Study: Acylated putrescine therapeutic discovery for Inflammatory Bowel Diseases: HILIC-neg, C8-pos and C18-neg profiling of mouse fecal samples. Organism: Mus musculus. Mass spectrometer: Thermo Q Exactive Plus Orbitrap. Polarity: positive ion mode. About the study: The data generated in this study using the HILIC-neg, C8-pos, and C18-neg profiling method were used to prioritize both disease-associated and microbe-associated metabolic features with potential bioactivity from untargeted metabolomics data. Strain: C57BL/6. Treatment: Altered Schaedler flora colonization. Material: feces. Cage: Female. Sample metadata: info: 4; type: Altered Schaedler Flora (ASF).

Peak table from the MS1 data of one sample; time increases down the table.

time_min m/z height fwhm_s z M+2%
10.66 832.240 1.3e6 3 1 67
10.66 666.582 4.2e5 4 1 15
10.67 700.657 3.6e5 4 1 -
10.68 678.675 9.4e5 4 1 -
10.68 727.622 4.3e5 4 1 14
10.68 722.665 3.7e5 3 1 -
10.68 862.749 2.3e5 4 1 -
10.68 895.736 1.2e6 5 1 20
10.69 890.781 1.0e6 4 1 -
10.70 892.788 2.3e5 4 - -
10.71 992.726 2.9e5 6 1 24
10.71 970.744 9.2e5 5 1 21
10.71 986.710 4.2e5 6 1 23
10.71 551.424 3.6e5 37 1 -
10.73 912.765 1.0e6 4 1 -
10.73 816.741 6.5e5 6 1 18
10.73 918.724 4.4e5 5 - -
10.73 794.759 2.6e5 4 1 17
10.73 738.660 2.2e5 5 1 -
10.75 917.721 7.3e5 5 - -
10.75 661.610 8.0e5 4 1 -
10.75 639.628 5.4e5 4 1 -
10.76 833.584 3.8e5 4 1 23
10.76 826.671 5.8e5 4 1 -
10.78 703.623 2.3e5 7 - -
10.80 890.724 2.5e5 4 1 21
10.82 687.626 9.2e5 4 1 -
10.82 665.644 4.3e5 4 1 14
10.82 921.751 3.1e5 9 1 -
10.83 682.671 2.6e5 4 1 -
10.84 715.600 3.2e5 4 1 -
10.84 397.382 2.3e5 7 1 -
10.87 888.765 5.4e5 5 1 -
10.87 893.720 4.8e5 5 1 -
10.88 552.571 2.6e5 7 - -
10.89 962.778 2.8e5 11 - -
10.91 713.641 2.9e5 4 - -
10.93 897.751 3.4e5 4 1 22
10.93 892.796 2.2e5 4 1 21
10.94 238.067 3.7e5 128 - -
